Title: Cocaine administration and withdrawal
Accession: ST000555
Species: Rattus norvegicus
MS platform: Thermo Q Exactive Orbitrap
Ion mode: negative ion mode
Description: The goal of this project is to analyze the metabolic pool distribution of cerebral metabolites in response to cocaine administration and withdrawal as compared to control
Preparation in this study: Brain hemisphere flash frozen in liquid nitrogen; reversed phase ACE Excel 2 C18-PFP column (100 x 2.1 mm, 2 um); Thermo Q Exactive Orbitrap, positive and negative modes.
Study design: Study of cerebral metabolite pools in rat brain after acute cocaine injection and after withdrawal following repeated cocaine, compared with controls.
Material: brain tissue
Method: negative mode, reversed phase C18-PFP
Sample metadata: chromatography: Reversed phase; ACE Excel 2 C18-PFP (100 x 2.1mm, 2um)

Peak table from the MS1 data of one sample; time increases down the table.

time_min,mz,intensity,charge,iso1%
4.97,203.1,6.4e3,-,-
4.97,765.6,5.8e3,1,78
4.98,449.3,2.2e4,1,38
4.98,399.2,1.4e4,-,-
4.98,380.1,1.2e4,-,-
4.98,167.0,1.1e4,-,-
4.98,992.3,5.7e3,-,-
4.98,371.2,5.6e3,-,-
4.98,358.2,5.5e3,-,-
4.98,474.8,3.1e4,-,-
4.98,248.2,2.3e4,-,-
4.98,369.1,1.7e4,1,33
4.98,325.3,1.4e4,1,28
4.98,400.3,1.4e4,-,-
4.98,277.2,1.2e4,1,24
4.98,344.2,9.1e3,-,-
4.98,312.3,8.3e3,-,-
4.98,625.2,7.5e3,-,-
4.99,497.3,4.0e4,1,28
4.99,536.4,2.7e4,-,-
4.99,519.3,2.2e4,1,26
4.99,475.3,1.6e4,1,33
4.99,250.6,1.4e4,-,-
4.99,602.2,1.1e4,-,-
4.99,704.0,6.7e3,-,-
4.99,580.1,6.6e3,-,-
4.99,583.4,6.3e3,-,-
4.99,558.4,6.2e3,-,-
4.99,538.3,5.8e3,-,-
5.00,422.3,3.6e4,1,38
5.00,464.3,3.2e4,1,35
5.00,195.1,3.0e4,1,17
5.00,343.3,2.3e4,-,-
5.00,486.3,1.5e4,-,-
5.00,990.9,5.8e3,-,-
5.01,454.3,7.9e3,-,-
5.01,874.3,6.0e3,-,-
5.01,926.6,5.9e3,1,93
5.01,453.2,1.5e4,-,-
5.01,859.5,1.3e4,1,70
5.01,556.9,1.0e4,-,-
5.01,904.3,1.0e4,-,-
5.01,574.8,1.0e4,-,-
5.01,779.2,8.2e3,-,-
5.01,903.4,7.9e3,-,-
5.01,552.5,7.6e3,-,-
5.01,967.7,7.2e3,-,-
5.01,506.3,6.5e3,-,-
5.01,885.5,5.9e3,1,51
5.02,257.2,3.8e4,-,-
5.02,539.0,3.1e4,1,27
5.02,943.4,2.7e4,1,39
5.02,292.2,2.6e4,-,-
5.02,429.2,2.4e4,-,-
5.02,490.4,2.0e4,-,-
5.02,313.3,1.9e4,-,-
5.02,513.1,1.9e4,-,-
5.02,291.3,1.7e4,-,-
5.02,596.9,1.6e4,1,51
5.02,618.9,1.4e4,1,37
5.02,965.2,1.3e4,1,53
5.02,505.2,1.1e4,-,-
5.02,383.3,1.0e4,-,-
5.02,473.3,9.3e3,-,-
5.02,700.5,8.7e3,-,-
5.02,443.3,8.2e3,-,-
5.02,949.6,5.8e3,-,-
5.03,447.1,3.7e4,1,19
5.03,215.2,2.0e4,-,-
5.03,239.2,1.7e4,-,-
5.03,211.2,1.5e4,-,-
5.03,905.2,1.2e4,-,-
5.03,996.1,1.2e4,-,-
5.03,217.2,1.1e4,-,-
5.03,553.2,7.7e3,-,-
5.03,530.9,7.0e3,-,-
5.03,532.3,6.6e3,-,-
5.03,554.2,6.5e3,-,-
5.03,468.4,6.1e3,-,-
5.03,895.8,6.0e3,-,-
5.03,701.9,5.6e3,-,-
5.03,574.2,5.5e3,-,-
5.03,298.9,2.8e4,1,26
5.03,194.9,2.4e4,-,-
5.03,341.3,2.3e4,1,28
5.03,449.3,2.1e4,-,-
5.03,539.9,8.1e3,-,-
5.03,609.4,6.6e3,-,-
5.03,870.3,5.7e3,1,47
5.03,151.1,5.6e3,-,-
5.04,285.1,2.8e4,-,-
5.04,235.2,2.6e4,1,22
5.04,227.2,2.6e4,1,25
5.04,914.3,1.1e4,-,-
5.04,647.2,6.8e3,-,-
5.04,800.3,6.0e3,-,-
5.04,842.3,6.0e3,-,-
5.05,607.5,1.6e4,1,42
5.05,417.2,1.6e4,-,-
5.05,334.6,1.5e4,-,-
5.05,335.3,1.4e4,-,-
5.05,511.4,9.1e3,-,-
5.05,990.2,7.9e3,-,-
5.05,848.2,6.7e3,-,-
5.05,349.1,6.3e3,-,-
5.05,756.6,6.2e3,-,-
5.05,638.5,5.6e3,-,-
5.06,230.2,1.5e4,-,-
5.06,358.1,1.0e4,-,-
5.06,876.5,8.0e3,-,-
5.06,637.4,7.9e3,-,-
5.06,293.2,4.0e4,-,-
5.06,294.2,1.7e4,-,-
5.06,353.1,1.3e4,-,-
5.06,206.3,1.2e4,-,-
5.06,441.5,8.6e3,-,-
5.06,284.3,8.2e3,-,-
5.06,873.6,8.0e3,-,-
5.06,274.0,7.8e3,-,-
5.06,924.8,7.0e3,-,-
5.06,679.2,6.3e3,-,-
5.06,510.5,6.3e3,-,-
5.06,633.1,5.7e3,-,-
5.06,805.6,5.5e3,-,-
5.07,418.4,8.4e3,-,-
5.07,446.3,7.5e3,-,-
5.07,656.7,6.9e3,-,-
5.07,974.5,6.6e3,-,-
5.07,471.3,6.3e3,-,-
5.07,888.2,5.5e3,-,-
5.07,488.6,5.5e3,-,-
5.07,520.6,5.4e3,-,-
5.08,194.1,3.3e4,-,-
5.08,185.1,3.0e4,1,15
5.08,361.0,2.4e4,-,-
5.08,524.7,1.8e4,-,-
5.08,413.2,1.1e4,-,-
5.08,233.2,9.9e3,-,-
5.08,382.3,9.8e3,-,-
5.08,149.1,9.6e3,-,-
5.08,419.1,8.1e3,-,-
5.08,826.2,7.8e3,-,-
5.08,941.1,7.3e3,-,-
5.08,850.0,7.1e3,-,-
5.08,495.3,7.0e3,-,-
5.08,452.5,6.5e3,-,-
5.08,397.3,6.5e3,-,-
5.08,466.4,5.8e3,-,-
5.08,462.9,4.5e4,-,-
5.08,325.3,1.6e4,-,-
5.08,385.3,1.3e4,-,-
5.08,934.8,8.4e3,-,-
5.08,499.2,6.8e3,-,-
5.08,428.3,6.1e3,-,-
5.08,617.2,5.6e3,-,-
5.09,209.2,2.2e4,-,-
5.09,517.1,1.5e4,1,46
5.09,978.3,1.4e4,1,59
5.09,713.6,7.9e3,-,-
5.10,357.0,1.7e4,-,-
5.10,245.2,1.2e4,-,-
5.10,412.3,1.1e4,-,-
5.10,900.7,1.1e4,1,76
5.10,370.4,6.3e3,-,-
5.11,265.3,1.8e4,-,-
5.11,348.5,1.0e4,-,-
5.11,951.0,7.4e3,-,-
5.11,426.4,6.7e3,-,-
5.11,878.8,6.3e3,-,-
5.11,315.2,3.6e4,-,-
5.11,430.3,1.2e4,-,-
5.11,688.5,6.5e3,-,-
5.11,611.5,6.0e3,-,-
5.11,526.4,6.0e3,-,-
5.11,997.0,5.7e3,-,-
5.11,481.3,5.7e3,-,-
5.12,301.1,2.0e4,-,-
5.12,463.2,1.5e4,-,-
5.12,611.2,9.4e3,-,-
5.12,464.1,8.1e3,-,-
5.12,432.2,7.7e3,-,-
5.12,421.2,7.4e3,-,-
5.12,647.8,6.5e3,-,-
5.12,739.7,6.1e3,-,-
5.12,587.4,5.6e3,-,-
5.13,681.4,2.2e4,-,-
5.13,329.3,1.5e4,-,-
5.13,709.2,8.1e3,-,-
5.13,851.0,7.5e3,-,-
5.13,580.9,6.9e3,-,-
5.13,725.1,6.7e3,-,-
5.13,948.4,5.9e3,-,-
5.13,786.4,5.7e3,-,-
5.13,744.5,5.6e3,-,-
5.14,679.4,2.6e4,1,56
5.14,337.1,2.5e4,1,26
5.14,498.4,2.3e4,-,-
5.14,229.0,1.6e4,1,17
5.14,288.2,1.5e4,-,-
5.14,233.3,1.5e4,-,-
5.14,499.5,1.3e4,-,-
5.14,701.3,1.0e4,-,-
5.14,722.2,9.4e3,-,-
5.14,302.2,8.1e3,-,-
5.14,809.0,7.5e3,-,-
5.14,785.5,6.6e3,-,-
5.14,960.7,6.4e3,-,-
5.14,470.4,5.9e3,-,-
5.14,290.2,2.7e4,-,-
5.14,448.5,2.6e4,-,-
5.14,479.3,1.5e4,-,-
5.14,449.4,1.4e4,-,-
5.14,480.4,1.3e4,-,-
5.14,493.1,1.3e4,-,-
5.14,949.3,1.3e4,-,-
5.14,740.7,1.3e4,-,-
5.14,951.4,1.1e4,1,44
5.14,384.4,8.4e3,-,-
5.14,408.3,6.5e3,-,-
5.14,673.6,6.3e3,-,-
5.15,235.2,1.7e4,-,-
5.15,304.3,1.6e4,-,-
5.15,513.1,1.3e4,-,-
5.15,416.1,1.3e4,-,-
5.15,813.2,7.4e3,-,-
5.15,781.3,7.2e3,-,-
5.15,563.1,6.5e3,-,-
5.15,743.4,5.7e3,-,-
5.16,457.3,3.9e4,1,34
5.16,319.3,3.2e4,-,-
5.16,402.1,2.7e4,-,-
5.16,268.5,2.6e4,-,-
5.16,475.2,2.3e4,1,21
5.16,381.3,1.5e4,-,-
5.16,555.3,8.0e3,1,43
5.16,515.3,7.9e3,-,-
5.16,363.2,7.4e3,-,-
5.16,650.6,6.9e3,-,-
5.16,837.5,6.7e3,-,-
5.16,506.4,6.7e3,-,-
5.16,564.6,6.6e3,-,-
5.16,135.0,6.5e3,-,-
5.16,963.2,5.9e3,-,-
5.16,563.6,5.8e3,-,-
5.16,470.8,3.6e4,-,-
5.16,320.3,1.8e4,-,-
5.16,971.3,1.7e4,-,-
5.16,537.0,1.6e4,-,-
5.16,517.3,1.3e4,-,-
5.16,878.4,1.1e4,-,-
5.16,639.3,1.0e4,-,-
5.16,835.0,9.0e3,-,-
5.16,745.5,8.9e3,-,-
5.16,845.7,8.4e3,1,66
5.16,451.3,8.4e3,-,-
5.16,829.7,8.2e3,-,-
5.16,935.8,8.1e3,-,-
5.16,775.4,8.0e3,-,-
5.16,758.7,8.0e3,-,-
5.16,790.9,7.9e3,-,-
5.16,835.6,7.8e3,-,-
5.16,558.4,7.5e3,-,-
5.16,219.3,6.7e3,-,-
5.16,763.1,6.5e3,-,-
5.16,903.3,6.1e3,-,-
5.16,655.4,5.5e3,-,-
5.16,316.2,5.4e3,-,-
5.17,999.3,4.5e4,-,-
5.17,494.2,4.3e4,-,-
5.17,184.1,1.7e4,-,-
5.17,203.2,1.5e4,-,-
5.17,245.1,1.4e4,-,-
5.17,447.4,1.4e4,-,-
5.17,362.8,1.3e4,-,-
5.17,493.5,1.2e4,-,-
5.17,863.8,9.9e3,-,-
5.17,900.3,8.7e3,-,-
5.17,618.9,8.4e3,-,-
5.17,868.6,7.9e3,-,-
5.17,173.0,6.7e3,-,-
5.17,601.7,5.9e3,-,-
5.17,552.9,5.8e3,-,-
5.18,705.1,3.1e4,1,35
5.18,446.6,1.5e4,-,-
5.18,950.3,1.4e4,-,-
5.18,727.1,1.4e4,-,-
5.18,766.6,1.3e4,1,52
5.18,938.9,1.3e4,-,-
5.18,460.5,1.1e4,-,-
5.18,483.3,9.8e3,-,-
5.18,833.0,8.8e3,-,-
5.18,686.7,7.9e3,-,-
5.18,394.3,7.3e3,-,-
5.18,817.4,6.1e3,-,-
5.18,263.2,2.9e4,-,-
5.18,384.5,2.1e4,-,-
5.18,385.2,1.2e4,-,-
5.18,741.1,1.2e4,-,-
5.18,400.3,1.0e4,-,-
5.18,810.3,1.0e4,-,-
5.18,905.4,8.9e3,-,-
5.18,811.0,8.4e3,-,-
5.18,169.1,7.1e3,-,-
5.18,254.3,6.9e3,-,-
5.18,816.1,6.3e3,-,-
5.18,771.4,6.0e3,-,-
5.19,285.3,3.9e4,-,-
5.19,359.2,2.4e4,-,-
5.19,417.1,1.8e4,-,-
5.19,264.4,1.6e4,-,-
5.19,291.2,1.6e4,-,-
5.19,897.2,8.1e3,-,-
5.19,509.3,6.5e3,-,-
5.19,832.3,5.5e3,-,-
5.19,716.6,5.5e3,-,-
5.20,446.3,2.4e4,-,-
5.20,433.3,1.5e4,1,45
5.20,863.3,1.1e4,-,-
5.20,770.7,8.5e3,-,-
5.20,962.3,7.0e3,-,-
5.20,849.3,7.0e3,-,-
5.20,930.4,6.7e3,-,-
5.20,945.8,6.6e3,-,-
5.20,377.1,6.4e3,-,-
5.20,289.3,5.8e3,-,-
5.20,744.1,5.7e3,-,-
5.20,562.8,2.5e4,1,26
5.20,387.2,1.5e4,-,-
5.20,388.2,1.3e4,-,-
5.20,541.3,1.2e4,-,-
5.20,375.2,8.8e3,-,-
5.20,659.8,7.0e3,-,-
5.20,923.2,6.9e3,-,-
5.20,410.4,6.8e3,-,-
5.21,480.7,9.2e3,-,-
5.21,456.5,9.1e3,-,-
5.21,896.5,8.4e3,-,-
5.21,582.4,8.1e3,-,-
5.21,551.5,7.5e3,-,-
5.21,607.6,5.8e3,-,-
5.22,403.2,2.4e4,-,-
5.22,461.3,2.4e4,-,-
5.22,243.2,1.7e4,-,-
5.22,347.2,1.7e4,-,-
5.22,101.0,1.5e4,-,-
5.22,372.0,1.2e4,-,-
5.22,418.3,1.1e4,-,-
5.22,94.9,9.6e3,-,-
5.22,911.0,9.2e3,-,-
5.22,719.4,9.2e3,-,-
5.22,941.3,9.0e3,-,-
5.22,814.2,8.1e3,-,-
5.22,197.2,8.0e3,-,-
5.22,995.4,8.0e3,-,-
5.22,675.2,7.7e3,-,-
5.22,653.6,7.7e3,-,-
5.22,748.4,6.6e3,-,-
5.22,918.2,6.3e3,-,-
5.22,735.0,6.2e3,-,-
5.22,530.3,5.5e3,-,-
5.22,696.4,5.4e3,-,-
5.22,339.4,3.4e4,-,-
5.22,371.2,2.4e4,-,-
5.22,457.3,2.3e4,-,-
5.22,307.2,1.7e4,-,-
5.22,145.0,1.4e4,-,-
5.22,914.2,1.3e4,-,-
5.22,649.2,1.3e4,-,-
5.22,440.4,1.3e4,-,-
5.22,205.1,1.1e4,-,-
5.22,553.6,9.9e3,-,-
5.22,258.3,8.9e3,-,-
5.22,512.1,8.9e3,-,-
5.22,306.3,8.7e3,-,-
5.22,803.3,8.6e3,-,-
5.22,959.9,8.3e3,-,-
5.22,167.0,8.2e3,-,-
5.22,606.6,6.7e3,-,-
5.22,593.6,6.6e3,-,-
5.22,181.1,6.6e3,-,-
5.22,988.2,6.4e3,1,76
5.22,220.3,6.0e3,-,-
5.22,623.5,5.9e3,-,-
5.22,505.3,5.9e3,-,-
5.23,663.3,3.4e4,-,-
5.23,685.4,2.1e4,1,70
5.23,840.5,1.6e4,-,-
5.23,860.3,1.5e4,-,-
5.23,431.1,1.4e4,-,-
5.23,449.4,1.4e4,-,-
5.23,720.3,1.4e4,1,44
5.23,629.6,1.4e4,-,-
5.23,896.1,1.2e4,-,-
5.23,651.3,1.2e4,-,-
5.23,844.4,1.1e4,-,-
5.23,537.2,1.1e4,-,-
5.23,944.2,1.1e4,-,-
5.23,912.5,9.7e3,1,88
5.23,765.4,9.7e3,-,-
5.23,658.1,9.3e3,-,-
